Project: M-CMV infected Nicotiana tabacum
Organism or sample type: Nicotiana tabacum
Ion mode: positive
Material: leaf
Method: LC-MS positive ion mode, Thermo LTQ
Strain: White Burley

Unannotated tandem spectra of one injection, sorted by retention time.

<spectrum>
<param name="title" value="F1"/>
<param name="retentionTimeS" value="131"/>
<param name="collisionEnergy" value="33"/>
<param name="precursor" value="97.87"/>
<mass_to_charge>54.86 68.87 70.02 97.95</mass_to_charge>
<RelativeIntensity>0.02 0.02 0.01 1.00</RelativeIntensity>
</spectrum>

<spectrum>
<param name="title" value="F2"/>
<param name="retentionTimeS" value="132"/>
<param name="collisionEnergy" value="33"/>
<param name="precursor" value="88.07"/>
<mass_to_charge>86.96 87.94</mass_to_charge>
<RelativeIntensity>0.07 1.00</RelativeIntensity>
</spectrum>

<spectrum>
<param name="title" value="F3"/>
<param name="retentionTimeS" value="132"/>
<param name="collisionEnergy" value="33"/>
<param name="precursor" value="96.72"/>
<mass_to_charge>68.01 68.96 96.82</mass_to_charge>
<RelativeIntensity>0.01 0.01 1.00</RelativeIntensity>
</spectrum>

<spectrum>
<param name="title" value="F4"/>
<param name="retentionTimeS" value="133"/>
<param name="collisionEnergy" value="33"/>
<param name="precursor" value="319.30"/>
<mass_to_charge>277.19 278.15 284.26 285.19 301.15 302.14 303.15</mass_to_charge>
<RelativeIntensity>1.00 0.16 0.46 0.08 0.19 0.43 0.07</RelativeIntensity>
</spectrum>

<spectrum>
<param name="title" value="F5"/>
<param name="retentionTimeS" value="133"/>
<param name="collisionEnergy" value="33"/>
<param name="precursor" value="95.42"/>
<mass_to_charge>94.83 95.87</mass_to_charge>
<RelativeIntensity>1.00 0.80</RelativeIntensity>
</spectrum>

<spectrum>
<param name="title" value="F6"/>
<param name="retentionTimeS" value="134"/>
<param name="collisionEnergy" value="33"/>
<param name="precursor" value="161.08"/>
<mass_to_charge>143.98</mass_to_charge>
<RelativeIntensity>1.00</RelativeIntensity>
</spectrum>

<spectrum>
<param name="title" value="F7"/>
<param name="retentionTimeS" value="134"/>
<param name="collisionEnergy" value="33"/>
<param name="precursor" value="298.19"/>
<mass_to_charge>163.01 280.34 280.99</mass_to_charge>
<RelativeIntensity>0.08 0.25 1.00</RelativeIntensity>
</spectrum>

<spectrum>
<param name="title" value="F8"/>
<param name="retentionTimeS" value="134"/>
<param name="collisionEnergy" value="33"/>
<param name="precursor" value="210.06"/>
<mass_to_charge>191.21 192.12 193.17</mass_to_charge>
<RelativeIntensity>0.34 1.00 0.44</RelativeIntensity>
</spectrum>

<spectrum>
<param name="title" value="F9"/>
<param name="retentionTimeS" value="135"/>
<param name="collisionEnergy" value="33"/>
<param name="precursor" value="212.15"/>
<mass_to_charge>192.06 193.07 194.05 195.04</mass_to_charge>
<RelativeIntensity>0.26 1.00 0.58 0.06</RelativeIntensity>
</spectrum>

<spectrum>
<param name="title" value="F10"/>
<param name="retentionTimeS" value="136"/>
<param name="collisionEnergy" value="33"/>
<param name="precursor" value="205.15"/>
<mass_to_charge>188.00</mass_to_charge>
<RelativeIntensity>1.00</RelativeIntensity>
</spectrum>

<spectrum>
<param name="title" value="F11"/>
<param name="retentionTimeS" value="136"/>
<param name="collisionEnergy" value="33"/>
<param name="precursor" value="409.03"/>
<mass_to_charge>146.02 188.05 205.02</mass_to_charge>
<RelativeIntensity>0.04 0.40 1.00</RelativeIntensity>
</spectrum>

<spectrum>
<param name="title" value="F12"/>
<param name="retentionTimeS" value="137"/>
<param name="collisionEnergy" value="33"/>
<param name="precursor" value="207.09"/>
<mass_to_charge>188.18 189.07 190.10</mass_to_charge>
<RelativeIntensity>0.04 1.00 0.08</RelativeIntensity>
</spectrum>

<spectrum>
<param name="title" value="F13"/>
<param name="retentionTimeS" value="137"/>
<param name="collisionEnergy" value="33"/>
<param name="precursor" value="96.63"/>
<mass_to_charge>95.81 96.93</mass_to_charge>
<RelativeIntensity>0.87 1.00</RelativeIntensity>
</spectrum>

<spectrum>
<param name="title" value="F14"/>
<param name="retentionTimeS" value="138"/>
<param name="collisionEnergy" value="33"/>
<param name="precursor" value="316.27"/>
<mass_to_charge>101.98 123.01 184.05</mass_to_charge>
<RelativeIntensity>1.00 0.28 0.06</RelativeIntensity>
</spectrum>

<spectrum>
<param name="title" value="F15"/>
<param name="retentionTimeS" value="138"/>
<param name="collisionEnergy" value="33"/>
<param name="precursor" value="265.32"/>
<mass_to_charge>113.99 114.89 152.03 177.03 178.01 206.06 248.07 249.14</mass_to_charge>
<RelativeIntensity>0.11 0.08 0.08 0.51 0.06 0.20 1.00 0.11</RelativeIntensity>
</spectrum>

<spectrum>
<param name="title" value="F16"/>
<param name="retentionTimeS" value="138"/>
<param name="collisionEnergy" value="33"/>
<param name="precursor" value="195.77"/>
<mass_to_charge>162.93 163.89 178.08 181.66</mass_to_charge>
<RelativeIntensity>0.12 1.00 0.05 0.05</RelativeIntensity>
</spectrum>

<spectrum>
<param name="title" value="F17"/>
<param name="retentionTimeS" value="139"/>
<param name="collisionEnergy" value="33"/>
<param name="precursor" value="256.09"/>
<mass_to_charge>237.13 239.08</mass_to_charge>
<RelativeIntensity>0.05 1.00</RelativeIntensity>
</spectrum>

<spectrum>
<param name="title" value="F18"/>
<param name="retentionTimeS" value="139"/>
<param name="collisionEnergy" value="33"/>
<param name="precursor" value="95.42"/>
<mass_to_charge>94.94 95.86</mass_to_charge>
<RelativeIntensity>1.00 0.83</RelativeIntensity>
</spectrum>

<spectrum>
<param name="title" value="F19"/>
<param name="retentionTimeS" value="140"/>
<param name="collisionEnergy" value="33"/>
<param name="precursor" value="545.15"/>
<mass_to_charge>330.20 348.11 366.17 491.97 527.50 528.12</mass_to_charge>
<RelativeIntensity>0.42 0.28 1.00 0.07 0.12 0.48</RelativeIntensity>
</spectrum>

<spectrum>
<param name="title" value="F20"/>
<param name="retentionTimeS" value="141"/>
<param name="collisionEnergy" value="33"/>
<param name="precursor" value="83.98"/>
<mass_to_charge>55.05 81.10 83.85</mass_to_charge>
<RelativeIntensity>0.01 0.01 1.00</RelativeIntensity>
</spectrum>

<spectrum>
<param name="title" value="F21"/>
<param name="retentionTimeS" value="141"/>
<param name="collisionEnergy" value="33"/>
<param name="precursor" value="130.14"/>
<mass_to_charge>73.93 130.01</mass_to_charge>
<RelativeIntensity>0.03 1.00</RelativeIntensity>
</spectrum>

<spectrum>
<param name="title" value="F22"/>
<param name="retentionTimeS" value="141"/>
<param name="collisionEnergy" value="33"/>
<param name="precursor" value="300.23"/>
<mass_to_charge>101.97 193.19 216.19 234.29</mass_to_charge>
<RelativeIntensity>0.04 1.00 0.10 0.08</RelativeIntensity>
</spectrum>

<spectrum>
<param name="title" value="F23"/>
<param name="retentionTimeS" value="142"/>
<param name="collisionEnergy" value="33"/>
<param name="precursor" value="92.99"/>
<mass_to_charge>60.80 63.83 75.08 90.97 92.92</mass_to_charge>
<RelativeIntensity>0.01 0.01 0.02 0.01 1.00</RelativeIntensity>
</spectrum>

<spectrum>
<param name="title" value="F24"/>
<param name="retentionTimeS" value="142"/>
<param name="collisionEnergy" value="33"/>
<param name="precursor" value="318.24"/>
<mass_to_charge>120.99 178.95 180.12 187.11 205.00 229.20 247.10 265.08 300.26 300.97</mass_to_charge>
<RelativeIntensity>0.05 0.05 0.06 0.15 0.74 0.33 0.60 1.00 0.11 0.70</RelativeIntensity>
</spectrum>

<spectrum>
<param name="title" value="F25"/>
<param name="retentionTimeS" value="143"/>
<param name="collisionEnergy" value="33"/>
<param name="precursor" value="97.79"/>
<mass_to_charge>54.85 68.96 97.96</mass_to_charge>
<RelativeIntensity>0.02 0.02 1.00</RelativeIntensity>
</spectrum>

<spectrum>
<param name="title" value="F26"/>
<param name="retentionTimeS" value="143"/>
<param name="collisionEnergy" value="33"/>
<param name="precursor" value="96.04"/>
<mass_to_charge>94.89 95.92</mass_to_charge>
<RelativeIntensity>0.99 1.00</RelativeIntensity>
</spectrum>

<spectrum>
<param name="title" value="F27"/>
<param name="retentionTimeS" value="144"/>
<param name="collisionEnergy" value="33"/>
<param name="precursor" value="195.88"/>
<mass_to_charge>163.22 163.92 177.10 177.96 181.68</mass_to_charge>
<RelativeIntensity>0.17 1.00 0.04 0.06 0.05</RelativeIntensity>
</spectrum>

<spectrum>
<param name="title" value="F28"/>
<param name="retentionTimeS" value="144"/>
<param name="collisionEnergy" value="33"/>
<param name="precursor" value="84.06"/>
<mass_to_charge>82.90 83.85</mass_to_charge>
<RelativeIntensity>0.02 1.00</RelativeIntensity>
</spectrum>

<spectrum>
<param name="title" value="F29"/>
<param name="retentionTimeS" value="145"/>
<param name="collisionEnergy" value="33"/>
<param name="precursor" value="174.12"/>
<mass_to_charge>71.92 100.05 113.99 118.02 118.95 130.15 156.18 157.14 174.08</mass_to_charge>
<RelativeIntensity>0.07 0.28 0.17 0.81 0.04 0.04 0.37 0.10 1.00</RelativeIntensity>
</spectrum>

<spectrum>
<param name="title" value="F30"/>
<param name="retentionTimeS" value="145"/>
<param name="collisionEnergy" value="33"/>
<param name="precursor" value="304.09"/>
<mass_to_charge>199.15 285.42 286.36 286.98</mass_to_charge>
<RelativeIntensity>0.19 0.05 0.20 1.00</RelativeIntensity>
</spectrum>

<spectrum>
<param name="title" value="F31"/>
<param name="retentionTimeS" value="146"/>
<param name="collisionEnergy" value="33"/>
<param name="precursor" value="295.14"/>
<mass_to_charge>123.03 166.12 193.32 223.63 232.56 250.15 250.99</mass_to_charge>
<RelativeIntensity>0.05 0.06 0.27 1.00 0.05 0.18 0.15</RelativeIntensity>
</spectrum>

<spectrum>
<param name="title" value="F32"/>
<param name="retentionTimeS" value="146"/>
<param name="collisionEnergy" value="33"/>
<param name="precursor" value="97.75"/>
<mass_to_charge>54.86 68.96 69.89 97.87</mass_to_charge>
<RelativeIntensity>0.02 0.02 0.01 1.00</RelativeIntensity>
</spectrum>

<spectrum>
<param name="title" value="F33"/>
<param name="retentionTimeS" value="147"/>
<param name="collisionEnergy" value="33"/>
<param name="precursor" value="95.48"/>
<mass_to_charge>62.96 68.00 82.93 95.84</mass_to_charge>
<RelativeIntensity>0.01 0.01 0.01 1.00</RelativeIntensity>
</spectrum>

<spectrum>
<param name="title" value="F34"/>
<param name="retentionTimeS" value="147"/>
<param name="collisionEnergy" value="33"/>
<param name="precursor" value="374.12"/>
<mass_to_charge>177.02 195.06 356.80</mass_to_charge>
<RelativeIntensity>0.20 1.00 0.08</RelativeIntensity>
</spectrum>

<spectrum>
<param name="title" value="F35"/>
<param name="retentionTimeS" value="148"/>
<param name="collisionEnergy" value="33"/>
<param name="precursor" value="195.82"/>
<mass_to_charge>163.06 163.88 177.09 178.06 181.61</mass_to_charge>
<RelativeIntensity>0.12 1.00 0.10 0.08 0.06</RelativeIntensity>
</spectrum>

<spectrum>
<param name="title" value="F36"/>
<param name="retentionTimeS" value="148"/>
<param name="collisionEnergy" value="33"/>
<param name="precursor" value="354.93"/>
<mass_to_charge>193.14</mass_to_charge>
<RelativeIntensity>1.00</RelativeIntensity>
</spectrum>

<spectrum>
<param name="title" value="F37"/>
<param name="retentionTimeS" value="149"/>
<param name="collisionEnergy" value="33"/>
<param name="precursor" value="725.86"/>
<mass_to_charge>384.52 402.65 546.33 564.58 594.40 692.70 697.57 706.56 707.57 708.62</mass_to_charge>
<RelativeIntensity>0.19 0.44 0.14 0.58 0.24 0.21 0.16 0.20 0.32 1.00</RelativeIntensity>
</spectrum>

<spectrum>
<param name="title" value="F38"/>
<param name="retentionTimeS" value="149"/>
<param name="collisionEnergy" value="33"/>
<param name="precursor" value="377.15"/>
<mass_to_charge>136.07 185.10 215.07 216.09</mass_to_charge>
<RelativeIntensity>0.05 0.08 1.00 0.11</RelativeIntensity>
</spectrum>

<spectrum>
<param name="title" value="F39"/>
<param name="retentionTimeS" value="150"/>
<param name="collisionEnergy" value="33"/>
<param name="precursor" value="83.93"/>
<mass_to_charge>83.97</mass_to_charge>
<RelativeIntensity>1.00</RelativeIntensity>
</spectrum>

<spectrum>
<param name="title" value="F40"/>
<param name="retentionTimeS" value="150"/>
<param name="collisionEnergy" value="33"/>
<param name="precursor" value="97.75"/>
<mass_to_charge>54.83 68.85 97.92</mass_to_charge>
<RelativeIntensity>0.02 0.02 1.00</RelativeIntensity>
</spectrum>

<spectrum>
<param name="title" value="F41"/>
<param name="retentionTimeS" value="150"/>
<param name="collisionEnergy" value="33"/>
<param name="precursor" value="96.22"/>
<mass_to_charge>95.00 95.98</mass_to_charge>
<RelativeIntensity>0.60 1.00</RelativeIntensity>
</spectrum>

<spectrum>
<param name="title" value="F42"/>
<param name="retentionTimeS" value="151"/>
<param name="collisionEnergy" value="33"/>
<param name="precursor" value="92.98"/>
<mass_to_charge>60.06 63.83 92.97</mass_to_charge>
<RelativeIntensity>0.01 0.02 1.00</RelativeIntensity>
</spectrum>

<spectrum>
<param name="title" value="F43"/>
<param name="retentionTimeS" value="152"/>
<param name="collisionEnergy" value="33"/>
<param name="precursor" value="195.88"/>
<mass_to_charge>163.08 163.95 177.20 178.10 181.75</mass_to_charge>
<RelativeIntensity>0.13 1.00 0.04 0.04 0.05</RelativeIntensity>
</spectrum>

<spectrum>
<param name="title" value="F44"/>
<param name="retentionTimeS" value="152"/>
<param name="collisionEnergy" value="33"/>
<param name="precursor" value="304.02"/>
<mass_to_charge>106.92 108.85 160.88 198.07 199.09 267.40 268.55 286.39 287.00</mass_to_charge>
<RelativeIntensity>0.67 0.14 0.12 0.21 0.08 0.11 1.00 0.16 0.30</RelativeIntensity>
</spectrum>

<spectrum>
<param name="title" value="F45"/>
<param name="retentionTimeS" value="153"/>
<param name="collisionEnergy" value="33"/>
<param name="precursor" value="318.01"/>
<mass_to_charge>138.97 180.18 299.95 300.74</mass_to_charge>
<RelativeIntensity>1.00 0.05 0.06 0.40</RelativeIntensity>
</spectrum>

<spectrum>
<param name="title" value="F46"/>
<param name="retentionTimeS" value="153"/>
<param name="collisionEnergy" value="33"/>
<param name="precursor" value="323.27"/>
<mass_to_charge>161.10 185.03 186.10 203.08</mass_to_charge>
<RelativeIntensity>0.11 1.00 0.05 0.56</RelativeIntensity>
</spectrum>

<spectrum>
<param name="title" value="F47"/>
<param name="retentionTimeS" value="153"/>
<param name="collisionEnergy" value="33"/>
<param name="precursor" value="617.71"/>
<mass_to_charge>337.48 454.31 456.33 457.26 573.52 584.59 586.31 598.52 599.50 600.51</mass_to_charge>
<RelativeIntensity>0.26 0.47 0.52 1.00 0.27 0.26 0.43 0.66 0.41 0.96</RelativeIntensity>
</spectrum>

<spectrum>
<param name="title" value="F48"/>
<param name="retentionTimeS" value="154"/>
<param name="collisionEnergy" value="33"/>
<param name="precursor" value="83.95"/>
<mass_to_charge>54.90 83.81</mass_to_charge>
<RelativeIntensity>0.01 1.00</RelativeIntensity>
</spectrum>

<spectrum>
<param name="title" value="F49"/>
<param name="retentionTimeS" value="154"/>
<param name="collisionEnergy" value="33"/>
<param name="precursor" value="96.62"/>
<mass_to_charge>95.82 96.85</mass_to_charge>
<RelativeIntensity>0.87 1.00</RelativeIntensity>
</spectrum>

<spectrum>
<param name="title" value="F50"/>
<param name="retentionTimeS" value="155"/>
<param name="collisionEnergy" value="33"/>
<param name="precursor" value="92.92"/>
<mass_to_charge>60.91 73.11 74.89 84.94 92.87</mass_to_charge>
<RelativeIntensity>0.01 0.01 0.01 0.01 1.00</RelativeIntensity>
</spectrum>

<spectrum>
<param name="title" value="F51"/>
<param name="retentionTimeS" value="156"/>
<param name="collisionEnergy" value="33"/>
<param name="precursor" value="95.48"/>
<mass_to_charge>94.91 95.94</mass_to_charge>
<RelativeIntensity>0.99 1.00</RelativeIntensity>
</spectrum>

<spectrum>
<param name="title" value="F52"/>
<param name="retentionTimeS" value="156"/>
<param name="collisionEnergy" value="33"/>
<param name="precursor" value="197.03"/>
<mass_to_charge>151.16 163.83 177.93 178.99</mass_to_charge>
<RelativeIntensity>0.06 0.25 0.06 1.00</RelativeIntensity>
</spectrum>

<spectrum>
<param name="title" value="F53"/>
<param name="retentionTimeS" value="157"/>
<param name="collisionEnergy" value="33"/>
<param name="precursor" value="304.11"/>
<mass_to_charge>199.01 285.42 286.88</mass_to_charge>
<RelativeIntensity>0.16 0.05 1.00</RelativeIntensity>
</spectrum>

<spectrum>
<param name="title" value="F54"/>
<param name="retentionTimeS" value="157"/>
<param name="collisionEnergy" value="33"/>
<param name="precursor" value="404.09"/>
<mass_to_charge>180.10 207.14 224.93 386.52</mass_to_charge>
<RelativeIntensity>0.04 0.23 1.00 0.05</RelativeIntensity>
</spectrum>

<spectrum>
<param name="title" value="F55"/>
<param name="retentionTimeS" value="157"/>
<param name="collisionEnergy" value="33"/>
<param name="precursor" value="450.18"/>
<mass_to_charge>144.86 160.88 162.89 171.16 217.13 234.93 252.86 270.84 324.60 325.25</mass_to_charge>
<RelativeIntensity>0.08 0.09 0.13 0.07 0.20 0.20 0.57 1.00 0.28 0.75</RelativeIntensity>
</spectrum>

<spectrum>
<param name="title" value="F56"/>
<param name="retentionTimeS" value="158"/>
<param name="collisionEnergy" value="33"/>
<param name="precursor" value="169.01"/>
<mass_to_charge>151.02</mass_to_charge>
<RelativeIntensity>1.00</RelativeIntensity>
</spectrum>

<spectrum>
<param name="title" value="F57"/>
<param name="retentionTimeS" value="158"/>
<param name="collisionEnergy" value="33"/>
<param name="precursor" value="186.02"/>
<mass_to_charge>109.89 167.03 169.03</mass_to_charge>
<RelativeIntensity>0.28 0.13 1.00</RelativeIntensity>
</spectrum>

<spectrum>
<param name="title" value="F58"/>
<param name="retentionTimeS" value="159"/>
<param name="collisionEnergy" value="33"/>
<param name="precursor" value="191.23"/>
<mass_to_charge>104.98 119.05 145.11 145.89 147.90 160.39 161.03 162.08 172.83 173.87</mass_to_charge>
<RelativeIntensity>0.19 0.05 0.05 0.06 0.04 0.06 0.18 0.06 1.00 0.28</RelativeIntensity>
</spectrum>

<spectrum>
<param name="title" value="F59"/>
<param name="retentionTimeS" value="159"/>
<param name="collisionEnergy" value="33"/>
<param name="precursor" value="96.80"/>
<mass_to_charge>54.93 68.88 96.78</mass_to_charge>
<RelativeIntensity>0.01 0.01 1.00</RelativeIntensity>
</spectrum>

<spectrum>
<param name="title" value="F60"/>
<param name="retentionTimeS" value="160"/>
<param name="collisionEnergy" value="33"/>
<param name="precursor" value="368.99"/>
<mass_to_charge>110.01 185.05</mass_to_charge>
<RelativeIntensity>0.05 1.00</RelativeIntensity>
</spectrum>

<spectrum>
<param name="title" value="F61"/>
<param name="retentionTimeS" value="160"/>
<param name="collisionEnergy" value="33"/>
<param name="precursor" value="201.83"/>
<mass_to_charge>145.06 155.07 156.08 158.00 159.10 173.15 174.10 183.02 184.23 184.98</mass_to_charge>
<RelativeIntensity>0.30 0.10 0.13 0.11 0.27 0.20 0.17 0.46 1.00 0.59</RelativeIntensity>
</spectrum>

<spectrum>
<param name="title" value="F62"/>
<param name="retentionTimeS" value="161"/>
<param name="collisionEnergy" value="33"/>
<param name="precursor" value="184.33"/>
<mass_to_charge>108.91 109.88 166.18 167.12</mass_to_charge>
<RelativeIntensity>0.11 1.00 0.07 0.34</RelativeIntensity>
</spectrum>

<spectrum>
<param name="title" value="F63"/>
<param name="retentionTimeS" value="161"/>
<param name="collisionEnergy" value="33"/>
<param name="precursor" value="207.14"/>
<mass_to_charge>147.01 171.04 173.95 174.96 178.20 188.07 189.00 189.97 191.80 198.27</mass_to_charge>
<RelativeIntensity>0.10 0.20 0.64 0.19 0.10 0.48 0.84 0.19 0.13 1.00</RelativeIntensity>
</spectrum>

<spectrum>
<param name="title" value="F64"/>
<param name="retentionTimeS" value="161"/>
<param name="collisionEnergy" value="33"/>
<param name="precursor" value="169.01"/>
<mass_to_charge>150.03 150.98</mass_to_charge>
<RelativeIntensity>0.20 1.00</RelativeIntensity>
</spectrum>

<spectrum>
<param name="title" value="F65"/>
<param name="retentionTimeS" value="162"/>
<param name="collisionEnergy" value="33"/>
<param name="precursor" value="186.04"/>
<mass_to_charge>109.96 111.08 156.98 167.04 168.02</mass_to_charge>
<RelativeIntensity>1.00 0.08 0.05 0.44 0.06</RelativeIntensity>
</spectrum>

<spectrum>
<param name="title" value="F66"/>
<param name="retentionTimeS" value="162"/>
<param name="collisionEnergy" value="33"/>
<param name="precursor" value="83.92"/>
<mass_to_charge>83.01 83.85</mass_to_charge>
<RelativeIntensity>0.03 1.00</RelativeIntensity>
</spectrum>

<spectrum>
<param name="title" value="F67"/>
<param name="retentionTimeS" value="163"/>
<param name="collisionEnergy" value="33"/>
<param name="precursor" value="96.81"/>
<mass_to_charge>95.91 96.83</mass_to_charge>
<RelativeIntensity>0.67 1.00</RelativeIntensity>
</spectrum>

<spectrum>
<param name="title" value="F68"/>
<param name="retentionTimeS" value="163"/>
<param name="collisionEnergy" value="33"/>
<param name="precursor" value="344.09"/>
<mass_to_charge>327.26</mass_to_charge>
<RelativeIntensity>1.00</RelativeIntensity>
</spectrum>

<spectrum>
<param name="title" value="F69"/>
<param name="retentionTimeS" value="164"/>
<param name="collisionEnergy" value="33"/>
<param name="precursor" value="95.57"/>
<mass_to_charge>94.86 95.77</mass_to_charge>
<RelativeIntensity>0.98 1.00</RelativeIntensity>
</spectrum>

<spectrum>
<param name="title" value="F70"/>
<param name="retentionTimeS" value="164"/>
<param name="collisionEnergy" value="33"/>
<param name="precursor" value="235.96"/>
<mass_to_charge>218.16</mass_to_charge>
<RelativeIntensity>1.00</RelativeIntensity>
</spectrum>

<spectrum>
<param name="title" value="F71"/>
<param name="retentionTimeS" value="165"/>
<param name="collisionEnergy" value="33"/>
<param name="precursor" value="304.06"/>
<mass_to_charge>124.86 180.13 199.04 251.07 269.09 286.17 286.90</mass_to_charge>
<RelativeIntensity>0.27 0.05 0.19 0.07 0.51 0.20 1.00</RelativeIntensity>
</spectrum>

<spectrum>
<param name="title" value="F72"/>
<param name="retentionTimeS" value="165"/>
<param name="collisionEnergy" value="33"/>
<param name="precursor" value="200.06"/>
<mass_to_charge>153.98 182.97</mass_to_charge>
<RelativeIntensity>1.00 0.09</RelativeIntensity>
</spectrum>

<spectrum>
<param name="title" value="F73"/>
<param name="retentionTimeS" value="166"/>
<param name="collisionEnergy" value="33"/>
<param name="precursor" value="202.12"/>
<mass_to_charge>154.03 155.04 155.93 184.08 184.94</mass_to_charge>
<RelativeIntensity>0.05 0.31 1.00 0.05 0.11</RelativeIntensity>
</spectrum>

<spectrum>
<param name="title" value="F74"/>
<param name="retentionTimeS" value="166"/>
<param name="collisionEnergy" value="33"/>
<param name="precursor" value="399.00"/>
<mass_to_charge>154.04 199.98</mass_to_charge>
<RelativeIntensity>0.14 1.00</RelativeIntensity>
</spectrum>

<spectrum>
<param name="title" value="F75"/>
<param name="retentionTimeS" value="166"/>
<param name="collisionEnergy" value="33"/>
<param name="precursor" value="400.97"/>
<mass_to_charge>154.00 155.03 156.05 199.98 200.96 201.97</mass_to_charge>
<RelativeIntensity>0.12 0.05 0.05 1.00 0.66 0.32</RelativeIntensity>
</spectrum>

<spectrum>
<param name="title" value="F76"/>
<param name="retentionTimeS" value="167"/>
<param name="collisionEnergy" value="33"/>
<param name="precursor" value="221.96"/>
<mass_to_charge>83.97 160.88 164.82 174.97 177.10 178.14 193.43 202.96 204.02 205.09</mass_to_charge>
<RelativeIntensity>0.12 0.04 0.05 0.05 0.05 0.05 0.04 0.13 1.00 0.10</RelativeIntensity>
</spectrum>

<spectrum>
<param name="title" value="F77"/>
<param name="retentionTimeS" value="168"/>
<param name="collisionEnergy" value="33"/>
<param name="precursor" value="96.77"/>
<mass_to_charge>95.93 96.86</mass_to_charge>
<RelativeIntensity>0.71 1.00</RelativeIntensity>
</spectrum>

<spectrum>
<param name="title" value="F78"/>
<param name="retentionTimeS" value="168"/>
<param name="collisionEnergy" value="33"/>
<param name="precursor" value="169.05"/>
<mass_to_charge>141.13 150.04 150.96 151.93</mass_to_charge>
<RelativeIntensity>0.12 0.36 1.00 0.41</RelativeIntensity>
</spectrum>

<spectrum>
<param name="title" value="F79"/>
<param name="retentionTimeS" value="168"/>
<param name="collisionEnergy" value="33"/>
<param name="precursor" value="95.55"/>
<mass_to_charge>94.95 95.95</mass_to_charge>
<RelativeIntensity>1.00 0.82</RelativeIntensity>
</spectrum>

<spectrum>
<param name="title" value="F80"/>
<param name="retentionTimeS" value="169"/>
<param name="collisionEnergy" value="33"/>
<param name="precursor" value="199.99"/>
<mass_to_charge>154.02 183.11</mass_to_charge>
<RelativeIntensity>1.00 0.11</RelativeIntensity>
</spectrum>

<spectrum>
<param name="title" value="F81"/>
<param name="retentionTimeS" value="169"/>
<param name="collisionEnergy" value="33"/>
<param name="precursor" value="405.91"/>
<mass_to_charge>175.14 209.17 227.05 244.09 259.13 353.24 374.24 387.36 388.25 388.92</mass_to_charge>
<RelativeIntensity>0.88 0.13 0.32 0.42 0.21 0.18 1.00 0.25 0.18 0.13</RelativeIntensity>
</spectrum>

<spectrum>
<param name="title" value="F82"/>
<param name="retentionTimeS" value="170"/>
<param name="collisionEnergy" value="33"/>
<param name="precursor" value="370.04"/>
<mass_to_charge>335.27 352.90</mass_to_charge>
<RelativeIntensity>1.00 0.09</RelativeIntensity>
</spectrum>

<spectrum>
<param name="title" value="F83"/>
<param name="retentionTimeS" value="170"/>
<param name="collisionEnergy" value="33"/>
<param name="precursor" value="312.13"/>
<mass_to_charge>162.92 294.22 294.99</mass_to_charge>
<RelativeIntensity>0.06 0.08 1.00</RelativeIntensity>
</spectrum>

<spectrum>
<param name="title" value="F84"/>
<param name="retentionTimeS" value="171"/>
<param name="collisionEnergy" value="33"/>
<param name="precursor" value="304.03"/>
<mass_to_charge>199.05 285.33 286.33 287.03</mass_to_charge>
<RelativeIntensity>0.31 0.10 0.48 1.00</RelativeIntensity>
</spectrum>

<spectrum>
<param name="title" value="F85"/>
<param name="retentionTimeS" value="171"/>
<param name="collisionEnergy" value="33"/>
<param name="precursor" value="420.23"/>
<mass_to_charge>145.03 205.11 216.99 240.96 253.18 258.94 270.81 276.91 294.34 295.00</mass_to_charge>
<RelativeIntensity>0.11 0.12 0.14 0.13 0.11 0.50 0.27 0.18 0.13 1.00</RelativeIntensity>
</spectrum>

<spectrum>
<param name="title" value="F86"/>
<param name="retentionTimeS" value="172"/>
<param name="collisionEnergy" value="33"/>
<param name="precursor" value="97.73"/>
<mass_to_charge>68.97 97.95</mass_to_charge>
<RelativeIntensity>0.05 1.00</RelativeIntensity>
</spectrum>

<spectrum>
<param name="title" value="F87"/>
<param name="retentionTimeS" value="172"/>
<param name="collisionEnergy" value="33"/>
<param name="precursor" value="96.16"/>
<mass_to_charge>94.92 95.94</mass_to_charge>
<RelativeIntensity>0.68 1.00</RelativeIntensity>
</spectrum>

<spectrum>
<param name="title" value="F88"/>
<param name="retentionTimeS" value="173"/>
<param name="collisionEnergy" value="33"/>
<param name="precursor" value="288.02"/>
<mass_to_charge>160.94 180.11 217.07 235.16 252.35 252.98 270.10 270.86</mass_to_charge>
<RelativeIntensity>0.09 0.08 0.10 0.17 0.16 0.86 0.15 1.00</RelativeIntensity>
</spectrum>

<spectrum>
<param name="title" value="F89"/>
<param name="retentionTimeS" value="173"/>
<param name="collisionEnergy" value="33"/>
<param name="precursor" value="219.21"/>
<mass_to_charge>202.06 203.00</mass_to_charge>
<RelativeIntensity>1.00 0.08</RelativeIntensity>
</spectrum>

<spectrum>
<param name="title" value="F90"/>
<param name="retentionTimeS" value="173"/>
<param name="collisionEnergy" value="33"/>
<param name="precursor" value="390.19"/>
<mass_to_charge>197.11 327.38 355.21 371.75 372.82</mass_to_charge>
<RelativeIntensity>0.15 0.08 0.56 0.07 1.00</RelativeIntensity>
</spectrum>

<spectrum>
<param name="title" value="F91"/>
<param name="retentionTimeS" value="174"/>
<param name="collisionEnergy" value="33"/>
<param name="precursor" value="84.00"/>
<mass_to_charge>54.99 83.85</mass_to_charge>
<RelativeIntensity>0.01 1.00</RelativeIntensity>
</spectrum>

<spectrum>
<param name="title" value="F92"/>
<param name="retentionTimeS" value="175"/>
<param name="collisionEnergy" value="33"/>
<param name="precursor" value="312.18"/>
<mass_to_charge>162.93 294.35 294.96</mass_to_charge>
<RelativeIntensity>0.08 0.12 1.00</RelativeIntensity>
</spectrum>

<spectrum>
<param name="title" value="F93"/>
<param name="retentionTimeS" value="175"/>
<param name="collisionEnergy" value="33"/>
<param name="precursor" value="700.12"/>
<mass_to_charge>204.79 234.98 271.19 291.32 323.34 341.16 358.25 358.87 519.82 520.63</mass_to_charge>
<RelativeIntensity>0.07 1.00 0.06 0.06 0.20 0.91 0.06 0.09 0.08 0.14</RelativeIntensity>
</spectrum>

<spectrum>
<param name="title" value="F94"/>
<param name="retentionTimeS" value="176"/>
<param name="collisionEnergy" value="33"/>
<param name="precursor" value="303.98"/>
<mass_to_charge>199.25 241.08 258.21 285.18 286.23 286.97</mass_to_charge>
<RelativeIntensity>0.18 0.06 0.08 0.12 0.41 1.00</RelativeIntensity>
</spectrum>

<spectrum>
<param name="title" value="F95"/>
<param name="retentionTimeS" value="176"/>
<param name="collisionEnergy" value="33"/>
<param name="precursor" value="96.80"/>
<mass_to_charge>54.97 68.94 96.86</mass_to_charge>
<RelativeIntensity>0.01 0.01 1.00</RelativeIntensity>
</spectrum>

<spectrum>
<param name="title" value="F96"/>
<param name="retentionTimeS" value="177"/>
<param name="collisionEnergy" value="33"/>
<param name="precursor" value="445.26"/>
<mass_to_charge>301.16 302.33 315.19 343.23 344.39 383.25 384.24 385.24 427.30 428.25</mass_to_charge>
<RelativeIntensity>0.54 0.06 0.31 0.71 0.08 1.00 0.18 0.21 0.57 0.11</RelativeIntensity>
</spectrum>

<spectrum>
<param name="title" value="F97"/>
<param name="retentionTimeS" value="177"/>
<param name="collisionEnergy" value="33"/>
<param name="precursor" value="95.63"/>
<mass_to_charge>94.92 95.98</mass_to_charge>
<RelativeIntensity>0.81 1.00</RelativeIntensity>
</spectrum>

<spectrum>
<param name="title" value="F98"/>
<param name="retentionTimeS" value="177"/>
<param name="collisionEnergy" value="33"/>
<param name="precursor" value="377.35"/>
<mass_to_charge>243.12 244.26 359.31</mass_to_charge>
<RelativeIntensity>1.00 0.13 0.17</RelativeIntensity>
</spectrum>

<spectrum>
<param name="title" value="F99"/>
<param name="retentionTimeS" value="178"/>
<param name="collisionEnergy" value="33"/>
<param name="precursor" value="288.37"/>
<mass_to_charge>83.92 256.29 270.16 271.07</mass_to_charge>
<RelativeIntensity>0.81 1.00 0.66 0.06</RelativeIntensity>
</spectrum>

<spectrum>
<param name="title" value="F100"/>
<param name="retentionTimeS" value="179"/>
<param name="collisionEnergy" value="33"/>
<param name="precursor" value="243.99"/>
<mass_to_charge>197.93 199.05 226.90</mass_to_charge>
<RelativeIntensity>1.00 0.05 0.10</RelativeIntensity>
</spectrum>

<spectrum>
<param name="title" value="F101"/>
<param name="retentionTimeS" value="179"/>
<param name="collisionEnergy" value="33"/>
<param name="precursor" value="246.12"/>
<mass_to_charge>199.96 201.03 228.98</mass_to_charge>
<RelativeIntensity>1.00 0.06 0.08</RelativeIntensity>
</spectrum>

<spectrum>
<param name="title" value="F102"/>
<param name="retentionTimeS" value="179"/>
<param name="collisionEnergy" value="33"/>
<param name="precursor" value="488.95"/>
<mass_to_charge>198.00 200.01 244.09 245.25 246.04</mass_to_charge>
<RelativeIntensity>0.21 0.16 1.00 0.20 0.82</RelativeIntensity>
</spectrum>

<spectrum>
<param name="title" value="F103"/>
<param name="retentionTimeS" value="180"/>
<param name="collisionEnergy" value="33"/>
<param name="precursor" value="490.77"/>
<mass_to_charge>197.94 198.90 199.93 201.03 244.01 245.08 246.11 247.01</mass_to_charge>
<RelativeIntensity>0.10 0.07 0.17 0.05 0.47 0.35 1.00 0.33</RelativeIntensity>
</spectrum>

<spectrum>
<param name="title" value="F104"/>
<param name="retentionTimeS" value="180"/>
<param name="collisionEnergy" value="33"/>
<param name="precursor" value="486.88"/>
<mass_to_charge>198.02 244.01</mass_to_charge>
<RelativeIntensity>0.18 1.00</RelativeIntensity>
</spectrum>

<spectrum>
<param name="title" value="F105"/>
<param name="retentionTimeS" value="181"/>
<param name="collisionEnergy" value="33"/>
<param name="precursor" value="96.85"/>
<mass_to_charge>69.00 96.92</mass_to_charge>
<RelativeIntensity>0.01 1.00</RelativeIntensity>
</spectrum>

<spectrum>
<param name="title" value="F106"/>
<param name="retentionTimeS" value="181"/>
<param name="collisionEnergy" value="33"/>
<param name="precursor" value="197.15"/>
<mass_to_charge>150.02 151.09 178.05 179.04</mass_to_charge>
<RelativeIntensity>0.04 0.07 0.66 1.00</RelativeIntensity>
</spectrum>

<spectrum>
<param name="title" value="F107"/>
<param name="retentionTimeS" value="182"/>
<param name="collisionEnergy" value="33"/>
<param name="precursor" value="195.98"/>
<mass_to_charge>150.05 164.03 177.17 178.00</mass_to_charge>
<RelativeIntensity>0.07 0.05 0.04 1.00</RelativeIntensity>
</spectrum>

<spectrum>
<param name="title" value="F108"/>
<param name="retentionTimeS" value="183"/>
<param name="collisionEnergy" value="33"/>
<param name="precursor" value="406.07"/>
<mass_to_charge>151.09 167.21 209.08 227.02 374.25 389.10</mass_to_charge>
<RelativeIntensity>0.04 0.04 1.00 0.34 0.11 0.04</RelativeIntensity>
</spectrum>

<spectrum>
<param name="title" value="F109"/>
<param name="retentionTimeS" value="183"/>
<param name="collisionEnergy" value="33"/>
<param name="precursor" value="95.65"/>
<mass_to_charge>94.86 95.89</mass_to_charge>
<RelativeIntensity>0.84 1.00</RelativeIntensity>
</spectrum>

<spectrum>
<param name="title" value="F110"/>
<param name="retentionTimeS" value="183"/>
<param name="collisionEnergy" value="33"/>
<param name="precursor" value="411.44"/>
<mass_to_charge>201.01 203.15 249.20 327.30 351.17 355.13 356.29 367.40 393.33 394.27</mass_to_charge>
<RelativeIntensity>0.34 0.84 0.54 0.57 0.16 1.00 0.17 0.16 0.86 0.28</RelativeIntensity>
</spectrum>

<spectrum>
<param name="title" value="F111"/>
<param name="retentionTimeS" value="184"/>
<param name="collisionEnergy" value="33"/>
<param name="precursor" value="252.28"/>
<mass_to_charge>107.99 109.98 110.92 122.03 122.99 124.01 224.16 225.20 234.29 235.20</mass_to_charge>
<RelativeIntensity>0.09 1.00 0.07 0.09 0.47 0.26 0.24 0.05 0.14 0.06</RelativeIntensity>
</spectrum>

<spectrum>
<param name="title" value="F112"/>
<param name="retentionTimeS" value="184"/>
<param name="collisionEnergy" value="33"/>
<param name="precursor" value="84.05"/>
<mass_to_charge>83.89</mass_to_charge>
<RelativeIntensity>1.00</RelativeIntensity>
</spectrum>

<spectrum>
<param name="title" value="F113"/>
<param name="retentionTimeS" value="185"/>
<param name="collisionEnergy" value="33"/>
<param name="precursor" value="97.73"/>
<mass_to_charge>54.94 68.87 97.87</mass_to_charge>
<RelativeIntensity>0.01 0.03 1.00</RelativeIntensity>
</spectrum>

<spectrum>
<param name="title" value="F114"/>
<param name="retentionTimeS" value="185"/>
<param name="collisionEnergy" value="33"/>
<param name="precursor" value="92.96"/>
<mass_to_charge>91.85 92.87</mass_to_charge>
<RelativeIntensity>0.53 1.00</RelativeIntensity>
</spectrum>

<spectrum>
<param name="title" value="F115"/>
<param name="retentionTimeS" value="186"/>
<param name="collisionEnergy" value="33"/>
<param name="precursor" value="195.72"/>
<mass_to_charge>163.11 163.91 177.13 178.06</mass_to_charge>
<RelativeIntensity>0.18 1.00 0.07 0.08</RelativeIntensity>
</spectrum>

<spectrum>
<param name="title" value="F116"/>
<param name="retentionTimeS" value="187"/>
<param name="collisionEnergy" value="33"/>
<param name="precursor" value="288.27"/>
<mass_to_charge>84.00 199.14 212.13 256.24 269.62 270.24 271.09</mass_to_charge>
<RelativeIntensity>1.00 0.08 0.04 0.52 0.32 0.77 0.11</RelativeIntensity>
</spectrum>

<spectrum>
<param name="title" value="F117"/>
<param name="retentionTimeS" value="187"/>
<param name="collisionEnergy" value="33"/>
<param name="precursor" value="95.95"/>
<mass_to_charge>94.95 95.88</mass_to_charge>
<RelativeIntensity>0.82 1.00</RelativeIntensity>
</spectrum>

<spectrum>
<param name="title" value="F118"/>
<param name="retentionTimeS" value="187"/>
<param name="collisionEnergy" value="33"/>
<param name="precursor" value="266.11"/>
<mass_to_charge>231.04</mass_to_charge>
<RelativeIntensity>1.00</RelativeIntensity>
</spectrum>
